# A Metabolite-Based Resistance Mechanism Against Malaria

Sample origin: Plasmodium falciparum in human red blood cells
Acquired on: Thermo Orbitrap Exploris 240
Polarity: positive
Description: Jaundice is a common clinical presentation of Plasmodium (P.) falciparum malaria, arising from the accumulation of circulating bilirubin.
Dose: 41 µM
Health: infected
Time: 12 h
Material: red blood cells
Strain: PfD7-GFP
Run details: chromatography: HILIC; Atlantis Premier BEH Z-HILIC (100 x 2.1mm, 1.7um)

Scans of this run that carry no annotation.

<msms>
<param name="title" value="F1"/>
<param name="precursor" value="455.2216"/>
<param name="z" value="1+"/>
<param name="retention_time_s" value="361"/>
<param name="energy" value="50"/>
<mz>58.888 74.097 140.068 214.252</mz>
<intensity>10.90 14.23 100.00 9.78</intensity>
</msms>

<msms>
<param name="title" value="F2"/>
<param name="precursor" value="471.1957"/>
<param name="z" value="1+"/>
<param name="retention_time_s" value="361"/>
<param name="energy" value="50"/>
<mz>156.041 312.145</mz>
<intensity>100.00 74.80</intensity>
</msms>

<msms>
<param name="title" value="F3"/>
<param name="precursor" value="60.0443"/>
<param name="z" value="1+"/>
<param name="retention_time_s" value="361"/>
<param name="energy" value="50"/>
<mz>42.034 43.018 60.044</mz>
<intensity>1.34 36.23 100.00</intensity>
</msms>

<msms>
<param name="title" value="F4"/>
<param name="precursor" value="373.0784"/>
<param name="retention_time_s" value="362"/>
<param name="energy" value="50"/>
<mz>60.070 117.983 159.009 159.131 194.103 202.015 214.830</mz>
<intensity>16.93 19.21 67.48 17.03 17.83 100.00 17.99</intensity>
</msms>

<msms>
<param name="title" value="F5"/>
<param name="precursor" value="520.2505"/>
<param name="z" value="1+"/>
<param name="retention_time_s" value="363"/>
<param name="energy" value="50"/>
<mz>56.913 78.192 83.762 96.384 143.727</mz>
<intensity>91.75 100.00 83.89 79.25 95.51</intensity>
</msms>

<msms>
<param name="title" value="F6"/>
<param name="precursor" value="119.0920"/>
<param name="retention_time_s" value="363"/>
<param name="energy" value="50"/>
<mz>58.065 59.069 59.073 60.076 119.090</mz>
<intensity>4.35 6.11 9.66 11.66 100.00</intensity>
</msms>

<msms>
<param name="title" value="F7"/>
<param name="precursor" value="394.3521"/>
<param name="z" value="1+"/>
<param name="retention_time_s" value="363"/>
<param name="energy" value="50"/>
<mz>81.120 101.815 120.810 137.952 153.406 342.281</mz>
<intensity>87.99 85.99 100.00 87.70 80.42 90.62</intensity>
</msms>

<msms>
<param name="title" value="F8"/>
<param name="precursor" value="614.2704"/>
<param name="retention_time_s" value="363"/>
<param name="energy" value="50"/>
<mz>94.920 425.910 495.150 496.156 555.167</mz>
<intensity>22.19 23.38 94.29 100.00 96.88</intensity>
</msms>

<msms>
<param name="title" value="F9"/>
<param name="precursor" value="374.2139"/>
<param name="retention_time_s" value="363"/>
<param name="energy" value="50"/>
<mz>52.493 59.061 88.422 186.551 203.013 313.358</mz>
<intensity>31.42 100.00 28.59 33.98 76.86 39.92</intensity>
</msms>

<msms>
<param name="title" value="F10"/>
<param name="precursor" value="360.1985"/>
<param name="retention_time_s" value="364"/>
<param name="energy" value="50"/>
<mz>52.608 56.239 84.044 91.054 97.613</mz>
<intensity>46.02 42.80 99.07 100.00 46.31</intensity>
</msms>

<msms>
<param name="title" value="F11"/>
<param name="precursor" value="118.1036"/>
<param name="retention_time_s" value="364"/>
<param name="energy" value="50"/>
<mz>58.065 59.073</mz>
<intensity>46.27 100.00</intensity>
</msms>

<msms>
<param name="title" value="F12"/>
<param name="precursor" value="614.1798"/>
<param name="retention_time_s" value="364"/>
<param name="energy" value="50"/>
<mz>122.163 495.149 496.155 555.168 614.181</mz>
<intensity>21.81 50.39 74.12 100.00 90.38</intensity>
</msms>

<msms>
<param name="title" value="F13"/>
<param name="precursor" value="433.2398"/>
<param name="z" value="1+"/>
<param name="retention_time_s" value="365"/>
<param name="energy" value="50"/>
<mz>88.207 105.168 118.087 137.335 155.371 426.418</mz>
<intensity>50.10 42.38 100.00 48.41 48.51 40.55</intensity>
</msms>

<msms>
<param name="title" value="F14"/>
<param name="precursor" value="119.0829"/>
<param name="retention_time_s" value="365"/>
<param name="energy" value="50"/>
<mz>58.065 59.069 59.073 60.071 60.076</mz>
<intensity>33.15 50.08 75.68 12.70 100.00</intensity>
</msms>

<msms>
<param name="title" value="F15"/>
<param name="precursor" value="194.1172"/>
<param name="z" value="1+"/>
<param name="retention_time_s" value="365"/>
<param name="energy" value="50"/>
<mz>58.065 62.013 107.049 135.044 194.118</mz>
<intensity>32.20 10.40 29.42 100.00 44.26</intensity>
</msms>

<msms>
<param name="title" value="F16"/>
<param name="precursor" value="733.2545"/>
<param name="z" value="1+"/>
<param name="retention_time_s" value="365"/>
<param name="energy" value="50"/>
<mz>120.855 483.126 497.143 498.149 557.162 616.175 725.857</mz>
<intensity>5.38 7.38 32.30 44.19 73.10 100.00 5.04</intensity>
</msms>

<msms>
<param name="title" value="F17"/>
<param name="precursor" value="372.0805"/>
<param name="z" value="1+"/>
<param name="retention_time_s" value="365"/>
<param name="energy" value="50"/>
<mz>68.788 89.391 90.070 100.686 106.385 121.575 159.991 201.017</mz>
<intensity>16.24 16.26 21.47 15.28 18.75 14.97 31.08 100.00</intensity>
</msms>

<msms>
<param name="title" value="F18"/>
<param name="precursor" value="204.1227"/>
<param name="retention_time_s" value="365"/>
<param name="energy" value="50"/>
<mz>85.028</mz>
<intensity>100.00</intensity>
</msms>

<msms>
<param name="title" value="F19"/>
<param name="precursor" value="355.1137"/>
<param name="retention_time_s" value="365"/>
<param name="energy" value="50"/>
<mz>54.022 75.081 238.062</mz>
<intensity>50.26 48.57 100.00</intensity>
</msms>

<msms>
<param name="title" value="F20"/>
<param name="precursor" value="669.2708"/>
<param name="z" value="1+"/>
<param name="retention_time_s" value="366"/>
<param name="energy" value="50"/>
<mz>78.199 91.683 112.302 142.826 238.350 258.491 354.117</mz>
<intensity>48.22 49.32 46.88 48.90 45.39 52.34 100.00</intensity>
</msms>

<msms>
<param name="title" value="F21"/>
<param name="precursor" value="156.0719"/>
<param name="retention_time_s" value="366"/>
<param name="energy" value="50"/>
<mz>60.057 63.017 74.097 77.027 78.067 94.860 107.065 109.063 112.053 138.049</mz>
<intensity>100.00 62.84 15.17 13.09 12.60 10.57 21.09 61.38 13.15 32.32</intensity>
</msms>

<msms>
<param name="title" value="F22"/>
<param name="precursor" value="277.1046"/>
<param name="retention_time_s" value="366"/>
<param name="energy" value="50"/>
<mz>72.326 98.607 127.330 229.243 270.155</mz>
<intensity>98.39 96.78 95.36 92.43 100.00</intensity>
</msms>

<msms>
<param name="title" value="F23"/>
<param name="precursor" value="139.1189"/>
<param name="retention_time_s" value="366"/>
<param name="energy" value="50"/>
<mz>92.110 121.040 131.939 139.123</mz>
<intensity>59.33 14.64 9.44 100.00</intensity>
</msms>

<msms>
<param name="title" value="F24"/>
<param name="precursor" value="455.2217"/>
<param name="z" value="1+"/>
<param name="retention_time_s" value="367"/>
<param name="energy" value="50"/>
<mz>74.097 83.040 140.068 263.049</mz>
<intensity>22.01 14.03 100.00 13.00</intensity>
</msms>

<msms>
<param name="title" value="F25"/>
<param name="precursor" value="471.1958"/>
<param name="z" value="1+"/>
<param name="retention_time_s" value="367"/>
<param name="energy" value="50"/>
<mz>61.005 154.002 156.042 352.681</mz>
<intensity>31.20 36.16 100.00 29.64</intensity>
</msms>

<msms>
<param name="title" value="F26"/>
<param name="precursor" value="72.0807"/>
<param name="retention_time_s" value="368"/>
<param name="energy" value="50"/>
<mz>55.054 72.081</mz>
<intensity>26.07 100.00</intensity>
</msms>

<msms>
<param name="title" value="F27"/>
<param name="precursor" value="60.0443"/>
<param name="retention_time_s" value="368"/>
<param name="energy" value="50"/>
<mz>42.034 43.018 52.981 60.044</mz>
<intensity>2.52 41.60 0.85 100.00</intensity>
</msms>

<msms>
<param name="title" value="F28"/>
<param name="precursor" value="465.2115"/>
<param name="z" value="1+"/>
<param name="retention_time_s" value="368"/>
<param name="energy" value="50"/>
<mz>64.190 108.269 185.895 204.484</mz>
<intensity>100.00 94.34 82.57 90.72</intensity>
</msms>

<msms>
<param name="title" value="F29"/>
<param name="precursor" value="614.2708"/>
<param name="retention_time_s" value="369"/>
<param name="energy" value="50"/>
<mz>94.073 495.146 496.157 555.167</mz>
<intensity>22.60 50.24 100.00 69.38</intensity>
</msms>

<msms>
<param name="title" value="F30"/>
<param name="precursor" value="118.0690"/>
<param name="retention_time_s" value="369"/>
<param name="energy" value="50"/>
<mz>58.065 59.073</mz>
<intensity>49.87 100.00</intensity>
</msms>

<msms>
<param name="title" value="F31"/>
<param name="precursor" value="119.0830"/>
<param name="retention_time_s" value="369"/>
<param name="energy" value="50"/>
<mz>58.065 59.069 59.073 60.070 60.076</mz>
<intensity>34.76 44.66 74.71 12.62 100.00</intensity>
</msms>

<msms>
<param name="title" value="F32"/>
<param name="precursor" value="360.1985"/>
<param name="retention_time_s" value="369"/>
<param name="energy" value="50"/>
<mz>58.065 84.044 91.054 162.121</mz>
<intensity>63.09 60.35 100.00 59.18</intensity>
</msms>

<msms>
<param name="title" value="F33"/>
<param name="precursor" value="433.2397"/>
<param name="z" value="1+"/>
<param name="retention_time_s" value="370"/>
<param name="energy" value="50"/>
<mz>57.782 68.412 190.364 426.167</mz>
<intensity>81.88 77.93 79.69 100.00</intensity>
</msms>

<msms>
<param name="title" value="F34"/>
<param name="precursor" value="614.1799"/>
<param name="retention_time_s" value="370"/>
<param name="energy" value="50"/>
<mz>189.041 495.146 496.156 555.170</mz>
<intensity>18.34 37.55 100.00 87.55</intensity>
</msms>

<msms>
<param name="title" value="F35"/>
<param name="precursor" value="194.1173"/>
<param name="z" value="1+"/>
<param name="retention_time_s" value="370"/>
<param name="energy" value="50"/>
<mz>58.065 68.963 107.050 135.044 194.117</mz>
<intensity>19.36 7.45 24.34 100.00 54.59</intensity>
</msms>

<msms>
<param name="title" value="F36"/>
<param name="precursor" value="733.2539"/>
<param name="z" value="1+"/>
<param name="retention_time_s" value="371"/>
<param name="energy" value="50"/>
<mz>94.101 407.955 483.130 497.144 498.153 543.562 556.253 557.160 616.176</mz>
<intensity>8.07 7.95 9.20 23.01 52.44 8.07 8.06 63.57 100.00</intensity>
</msms>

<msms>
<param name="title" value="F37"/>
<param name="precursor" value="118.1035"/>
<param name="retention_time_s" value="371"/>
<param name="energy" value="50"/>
<mz>58.065 59.073</mz>
<intensity>43.06 100.00</intensity>
</msms>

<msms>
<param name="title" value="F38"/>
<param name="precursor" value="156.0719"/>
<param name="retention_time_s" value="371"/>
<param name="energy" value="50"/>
<mz>60.057 63.017 78.067 91.040 95.051 107.066 109.063 112.053 130.063 138.049 156.072</mz>
<intensity>100.00 62.30 5.80 10.39 3.45 14.72 58.01 3.75 4.02 41.63 9.53</intensity>
</msms>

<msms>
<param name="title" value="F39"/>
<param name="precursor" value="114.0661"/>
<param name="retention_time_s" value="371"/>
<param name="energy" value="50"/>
<mz>44.049 114.066</mz>
<intensity>100.00 95.17</intensity>
</msms>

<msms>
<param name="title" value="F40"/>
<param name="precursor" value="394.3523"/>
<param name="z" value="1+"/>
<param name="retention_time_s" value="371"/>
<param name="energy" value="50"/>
<mz>56.694 66.597 69.861 89.060 94.211 109.699 252.394</mz>
<intensity>97.36 88.18 97.51 90.62 95.85 86.08 100.00</intensity>
</msms>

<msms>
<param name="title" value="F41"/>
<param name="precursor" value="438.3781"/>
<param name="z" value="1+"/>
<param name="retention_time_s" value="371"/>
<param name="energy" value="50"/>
<mz>94.697 113.386 154.323 174.671</mz>
<intensity>96.19 100.00 98.19 99.41</intensity>
</msms>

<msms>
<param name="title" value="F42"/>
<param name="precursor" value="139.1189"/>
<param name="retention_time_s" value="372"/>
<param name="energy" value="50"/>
<mz>92.110 98.097 115.902 121.040 139.123</mz>
<intensity>52.00 12.82 7.70 9.58 100.00</intensity>
</msms>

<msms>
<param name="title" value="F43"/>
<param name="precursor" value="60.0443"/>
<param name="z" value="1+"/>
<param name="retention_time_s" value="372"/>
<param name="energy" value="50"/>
<mz>42.034 43.018 43.029 60.044</mz>
<intensity>2.22 35.62 8.99 100.00</intensity>
</msms>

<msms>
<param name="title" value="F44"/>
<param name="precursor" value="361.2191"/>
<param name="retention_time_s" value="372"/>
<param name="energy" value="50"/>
<mz>59.030 60.203 67.709 71.766 103.339 117.303 139.686 306.103</mz>
<intensity>100.00 75.59 79.79 79.05 73.63 72.17 76.51 79.20</intensity>
</msms>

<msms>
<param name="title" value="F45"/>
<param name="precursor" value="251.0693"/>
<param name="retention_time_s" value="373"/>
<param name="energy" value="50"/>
<mz>50.916 59.049 83.736 95.740 130.219 158.432 251.072</mz>
<intensity>43.63 61.62 38.60 47.00 39.18 47.51 100.00</intensity>
</msms>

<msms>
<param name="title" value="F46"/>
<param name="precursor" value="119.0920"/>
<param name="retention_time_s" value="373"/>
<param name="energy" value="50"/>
<mz>52.902 53.999 58.065 59.069 59.073 60.076 119.090</mz>
<intensity>0.68 0.71 4.17 5.67 8.27 10.55 100.00</intensity>
</msms>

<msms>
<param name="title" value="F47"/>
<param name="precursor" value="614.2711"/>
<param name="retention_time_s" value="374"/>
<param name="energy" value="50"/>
<mz>96.002 145.990 285.758 400.931 414.156 481.137 495.148 496.155 555.169</mz>
<intensity>16.30 18.63 19.51 17.68 23.72 17.14 35.16 100.00 61.96</intensity>
</msms>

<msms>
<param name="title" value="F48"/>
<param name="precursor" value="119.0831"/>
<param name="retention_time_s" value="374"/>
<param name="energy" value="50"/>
<mz>58.065 59.068 59.073 60.070 60.076</mz>
<intensity>39.89 47.77 77.15 14.68 100.00</intensity>
</msms>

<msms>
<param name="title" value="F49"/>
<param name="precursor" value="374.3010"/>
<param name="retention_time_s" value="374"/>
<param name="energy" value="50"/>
<mz>54.728 64.804 71.204 84.571 126.517 135.733 188.966</mz>
<intensity>85.79 87.65 84.23 91.11 95.36 98.19 100.00</intensity>
</msms>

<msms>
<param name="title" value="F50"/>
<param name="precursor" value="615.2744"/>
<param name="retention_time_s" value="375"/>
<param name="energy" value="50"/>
<mz>70.030 496.154 497.155 615.281</mz>
<intensity>43.95 42.09 87.94 100.00</intensity>
</msms>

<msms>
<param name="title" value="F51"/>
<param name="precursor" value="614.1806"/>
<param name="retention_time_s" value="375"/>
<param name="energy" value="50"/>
<mz>94.100 127.990 414.159 437.762 495.148 496.157 555.167 614.179</mz>
<intensity>19.40 18.49 24.24 22.99 56.59 100.00 81.40 73.00</intensity>
</msms>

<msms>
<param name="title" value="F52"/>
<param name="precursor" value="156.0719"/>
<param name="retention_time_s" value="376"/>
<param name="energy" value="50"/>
<mz>60.057 63.017 77.027 78.067 89.042 89.055 91.040 107.065 109.063 136.920 138.049 156.072</mz>
<intensity>100.00 55.62 5.35 3.07 3.46 3.08 7.10 12.34 47.24 2.29 30.81 6.82</intensity>
</msms>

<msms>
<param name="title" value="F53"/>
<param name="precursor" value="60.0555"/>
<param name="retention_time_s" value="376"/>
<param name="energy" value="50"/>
<mz>42.034 43.018 43.029 60.056</mz>
<intensity>1.74 37.86 17.11 100.00</intensity>
</msms>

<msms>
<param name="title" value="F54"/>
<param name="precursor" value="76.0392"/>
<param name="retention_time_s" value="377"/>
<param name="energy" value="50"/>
<mz>42.353 76.039</mz>
<intensity>64.99 100.00</intensity>
</msms>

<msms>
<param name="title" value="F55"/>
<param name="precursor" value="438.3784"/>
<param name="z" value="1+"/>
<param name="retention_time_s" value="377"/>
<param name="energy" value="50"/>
<mz>53.895 123.583 125.924 233.582</mz>
<intensity>83.50 84.81 92.68 100.00</intensity>
</msms>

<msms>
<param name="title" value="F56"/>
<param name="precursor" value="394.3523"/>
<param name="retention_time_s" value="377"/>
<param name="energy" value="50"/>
<mz>51.857 74.662 89.060 90.384 116.094 149.722 234.899</mz>
<intensity>100.00 97.85 99.51 97.80 89.79 79.93 99.32</intensity>
</msms>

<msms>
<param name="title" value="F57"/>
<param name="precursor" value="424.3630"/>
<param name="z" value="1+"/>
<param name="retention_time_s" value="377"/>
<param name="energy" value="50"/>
<mz>57.740 59.498 63.314 74.155 79.744 345.833</mz>
<intensity>99.22 99.07 83.45 91.06 100.00 99.71</intensity>
</msms>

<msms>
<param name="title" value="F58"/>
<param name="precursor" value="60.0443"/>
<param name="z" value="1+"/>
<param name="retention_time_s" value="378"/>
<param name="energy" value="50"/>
<mz>42.034 43.018 43.029 60.044</mz>
<intensity>2.13 38.11 13.60 100.00</intensity>
</msms>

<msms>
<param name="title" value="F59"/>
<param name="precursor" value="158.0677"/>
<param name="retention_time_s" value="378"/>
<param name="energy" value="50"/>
<mz>53.010 60.057 64.096 65.013 77.053 111.059</mz>
<intensity>45.09 100.00 39.14 47.17 42.16 40.77</intensity>
</msms>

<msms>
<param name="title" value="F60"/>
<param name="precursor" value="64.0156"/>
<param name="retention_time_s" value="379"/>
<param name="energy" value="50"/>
<mz>44.643 52.739 54.019</mz>
<intensity>86.38 100.00 98.63</intensity>
</msms>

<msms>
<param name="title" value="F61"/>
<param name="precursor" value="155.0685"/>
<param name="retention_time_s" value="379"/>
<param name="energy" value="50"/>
<mz>41.327 42.098 42.644 49.948 59.053 62.269 63.017 77.652</mz>
<intensity>46.48 44.78 43.19 44.60 100.00 46.58 86.13 53.17</intensity>
</msms>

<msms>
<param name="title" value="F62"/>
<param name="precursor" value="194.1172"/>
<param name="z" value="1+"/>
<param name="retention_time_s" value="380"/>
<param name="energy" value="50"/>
<mz>58.065 107.049 107.084 135.044 194.117</mz>
<intensity>24.80 16.00 7.15 100.00 44.14</intensity>
</msms>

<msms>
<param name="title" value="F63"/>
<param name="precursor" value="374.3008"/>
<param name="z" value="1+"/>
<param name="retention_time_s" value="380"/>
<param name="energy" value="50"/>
<mz>61.507 66.441 72.167 94.952 95.388 130.396 155.247 358.384</mz>
<intensity>81.69 100.00 88.82 84.81 84.52 77.00 81.20 94.29</intensity>
</msms>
